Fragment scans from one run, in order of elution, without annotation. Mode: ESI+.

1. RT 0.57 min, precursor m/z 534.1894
strong (>30%): 222.0440 369.1124
medium (5-30%): 176.0385 204.0328 240.0544 351.1028 387.1229
weak (<5%): 120.0805 178.0544 181.0175 183.0322 201.0436 245.0599 308.1644 324.0898

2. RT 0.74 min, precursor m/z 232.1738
strong (>30%): 86.0966 87.0999
medium (5-30%): 232.1742
weak (<5%): 84.0812 118.0864 119.0899 186.1687

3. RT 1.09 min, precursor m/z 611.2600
strong (>30%): 611.2551
medium (5-30%): 340.1389 368.1339 514.2020
weak (<5%): 142.9225 169.0583 203.0808 249.0859 294.1415 306.1172 330.6621 370.1390 385.1585 409.2070 468.1922

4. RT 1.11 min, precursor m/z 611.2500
strong (>30%): 611.2551
medium (5-30%): 340.1383 368.1327 386.1421 514.2028
weak (<5%): 112.0916 133.0696 151.0483 190.0692 223.8067 249.0098 249.0827 327.1112 338.1679 365.1765 377.3755 409.2061 468.1940 480.1487 518.7180

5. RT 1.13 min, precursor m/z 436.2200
strong (>30%): 308.1578 436.2172
medium (5-30%): 211.1056 391.1953 419.1902
weak (<5%): 86.0966 110.0713 138.0526 151.0480 152.0319 169.0589 188.0705 262.1529 266.1107 289.1634 290.1473

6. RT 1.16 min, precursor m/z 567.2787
strong (>30%): 567.2761
medium (5-30%): 327.1273 380.1550 424.1806 468.2066 523.2499
weak (<5%): 179.0434 195.0743 208.0709 226.0805 252.0958 261.0539 265.0918 270.1083 276.1687 281.1212 283.1020 294.1422 309.1187 325.1509 345.1178 348.1544 362.1439 363.0052 363.1280 365.1809 371.1538 479.2239

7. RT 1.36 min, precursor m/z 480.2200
strong (>30%): 188.0707 259.1076
medium (5-30%): 120.0807 146.0598 205.0971 231.1132 276.1338 365.1813
weak (<5%): 77.0866 84.0445 130.0494 144.0806 149.0944 159.0919 218.9418 244.0173 256.1041 310.0621

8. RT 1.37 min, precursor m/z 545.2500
strong (>30%): 86.0966 230.1138
medium (5-30%): 185.0924 213.0871 215.1394
weak (<5%): 84.0448 84.0811 119.0819 125.0707 129.1023 133.0609 140.0715 147.0765 157.1019 195.0760 199.1077 203.0659 212.1040 256.1446 316.1869 331.1631 508.0012

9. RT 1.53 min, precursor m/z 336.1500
strong (>30%): 237.0847 336.1530
medium (5-30%): 140.0319
weak (<5%): 84.0810

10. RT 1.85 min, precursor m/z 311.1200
strong (>30%): 198.0374 311.1217
medium (5-30%): 96.0810 146.0717 154.0840 180.0272
weak (<5%): 84.0811 86.0968 97.0844 98.0963 110.0716 116.0713 120.0811 123.1006 150.0555 151.1241 172.0986 197.1291 212.0906 233.2382 265.1563 293.1136 293.1714

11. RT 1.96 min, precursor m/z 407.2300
strong (>30%): 308.1579 407.2273
medium (5-30%): 211.1054
weak (<5%): 138.0527 195.0738 294.1421 307.1743

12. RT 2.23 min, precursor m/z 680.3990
strong (>30%): 217.1187 314.1709
medium (5-30%): 86.0966 211.1446 296.1605 419.2292 427.2555 617.3300 636.2798
weak (<5%): 98.0600 126.0552 167.1182 183.1494 195.1133 199.1080 209.0920 294.1812 314.1109 391.2342 635.3510

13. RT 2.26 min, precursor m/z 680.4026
strong (>30%): 217.1187 314.1710
medium (5-30%): 86.0966 199.1076 296.1604 391.2339 419.2295 427.2553 617.3303 636.2802
weak (<5%): 98.0601 126.0554 167.1179 181.0971 183.1499 195.1127 211.1445 229.1545 268.1661 294.1819 510.2932 635.3436

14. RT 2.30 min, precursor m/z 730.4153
strong (>30%): 686.3845 730.4123
medium (5-30%): 347.2067 446.2745 589.3328
weak (<5%): 86.0967 270.9906 375.2042 391.2396 393.2120 430.6989 492.2808 506.5812 629.3661 642.3954

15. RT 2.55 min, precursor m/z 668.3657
strong (>30%): 212.1030 229.1552 326.2083
medium (5-30%): 86.0968 440.2515
weak (<5%): 110.0712 157.1996 167.0818 173.9807 183.1482 184.1082 231.9078 244.1278 281.7156 346.7870 651.8394

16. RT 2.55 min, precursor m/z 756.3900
strong (>30%): 86.0965 229.1550 756.3965
medium (5-30%): 167.0830 212.1035 213.0876 230.1584 441.2387
weak (<5%): 85.0001 154.1193 164.9164 183.1500 230.1789 231.0161 327.2156 657.3270 684.4501

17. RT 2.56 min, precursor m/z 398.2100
strong (>30%): 285.1208 398.2072
medium (5-30%): 188.0683 251.1012 267.1106
weak (<5%): 84.0811 86.0965 120.0814 124.0513 138.0536 154.0482 154.0845 194.0676 223.1436 251.1374 285.0889 289.1213 307.1507

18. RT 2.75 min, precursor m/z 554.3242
strong (>30%): 229.1551 326.2076
medium (5-30%): 126.0553 201.1240 327.2110
weak (<5%): 86.0966 98.0603 167.1181 183.1493 195.1132 200.1393 229.1182 230.1585

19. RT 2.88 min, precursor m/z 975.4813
strong (>30%): 134.0713 247.1555
medium (5-30%): 82.0677 94.8877 178.0975 183.1492 206.0934 211.1438 228.2503 229.1534 266.1523 275.1512 318.1935 357.3748 362.1455 383.1024 485.2867 509.2017 529.4701 622.2795 650.2797 902.7866

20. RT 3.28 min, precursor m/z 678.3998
strong (>30%): 183.1493 211.1443 212.1185 325.2024 353.1975
medium (5-30%): 116.0707 185.1077 223.0867 280.1809 326.2077 563.3370 678.3983
weak (<5%): 80.8699 121.0637 195.0920 229.1547 240.1118 244.1290 244.9121 336.1695 500.9124 615.5579

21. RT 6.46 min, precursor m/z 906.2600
strong (>30%): 91.0575 167.0557 225.0435 239.0950 285.0095 299.0617 355.0706 359.0289 429.0887
medium (5-30%): 149.0452 221.0851 227.0220 268.9771 281.0511 283.0300 342.9984 344.9764 373.0821 415.0356 418.9953
weak (<5%): 295.1059 303.0211 324.9887 341.0201 419.3466 491.1422 500.2430 779.4705

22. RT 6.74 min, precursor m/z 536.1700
strong (>30%): 299.0618
medium (5-30%): 91.0575 149.0457 167.0558 195.9710 221.0851 239.0951 263.9576 281.0516 283.0300 344.9780 359.0287 415.0389
weak (<5%): 75.0523 159.8255 164.9351 222.8158 223.0645 225.0428 331.9443 471.7355 503.1075

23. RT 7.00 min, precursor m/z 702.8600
strong (>30%): 90.9768 158.9643 226.9519
medium (5-30%): 294.9389 362.9269 430.9125
weak (<5%): 177.8295 227.2013

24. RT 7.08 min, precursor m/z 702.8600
strong (>30%): 90.9767 158.9644 226.9519
medium (5-30%): 227.2004 294.9378 362.9269 430.9122
weak (<5%): 89.0830 114.0503 147.8330 530.9025

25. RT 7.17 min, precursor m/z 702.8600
strong (>30%): 90.9768 158.9643 226.9519
medium (5-30%): 362.9273
weak (<5%): 227.2019 264.0067 294.9385 430.9141 449.4889

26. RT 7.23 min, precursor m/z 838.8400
strong (>30%): 90.9769 158.9644 226.9518
medium (5-30%): 362.9271 430.9138
weak (<5%): 119.0636 294.9391 588.6490

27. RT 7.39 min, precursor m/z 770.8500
strong (>30%): 90.9768 158.9643 226.9518
medium (5-30%): 362.9268 430.9123
weak (<5%): 153.0427 177.1202 226.9292 294.9388 363.6693 742.2267

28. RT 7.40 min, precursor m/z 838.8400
strong (>30%): 90.9768 158.9645 226.9520
medium (5-30%): 362.9274 430.9145
weak (<5%): 294.9394 315.8271

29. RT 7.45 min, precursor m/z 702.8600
strong (>30%): 90.9767 158.9643 226.9518
medium (5-30%): 294.9388 362.9272
weak (<5%): 137.0654 227.2011 430.9151 451.9942

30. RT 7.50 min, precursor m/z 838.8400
strong (>30%): 158.9643 226.9517
medium (5-30%): 90.9767 362.9276 430.9131
weak (<5%): 99.0742 117.0325 164.1361 294.9405 498.9022 504.4462 648.6879 652.3475 763.1573

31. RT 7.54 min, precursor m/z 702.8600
strong (>30%): 90.9768 158.9644 226.9519
medium (5-30%): 294.9390 362.9273 430.9146
weak (<5%): 132.0140 163.8282 227.2008 255.1672 310.6746 561.8151

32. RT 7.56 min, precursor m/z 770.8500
strong (>30%): 90.9767 158.9643 226.9519
medium (5-30%): 362.9261 430.9144
weak (<5%): 294.9382 331.8123 382.2929 494.2776

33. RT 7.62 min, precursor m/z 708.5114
strong (>30%): 439.2039 495.2658 551.3289 607.3914 663.4535
medium (5-30%): 200.9523 327.0788 383.1411
weak (<5%): 117.0424 158.9655 240.9481 336.9260 387.8485 615.8912

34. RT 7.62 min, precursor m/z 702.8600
strong (>30%): 90.9767 158.9641 226.9517
medium (5-30%): 362.9264
weak (<5%): 227.2011 265.7994 294.9385 430.9146 588.4592

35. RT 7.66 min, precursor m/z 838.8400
strong (>30%): 90.9767 158.9642 226.9516
medium (5-30%): 362.9272 430.9140
weak (<5%): 111.9802 226.9723 280.2365 294.9399 305.3712 319.2987 361.0251 525.5538 540.1713

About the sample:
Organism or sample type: Bacillus
Instrument: Q Exactive
Medium: M solid medium
Strain: 6639
Setting: 37 C incubation
Dataset: Bacillus 6639
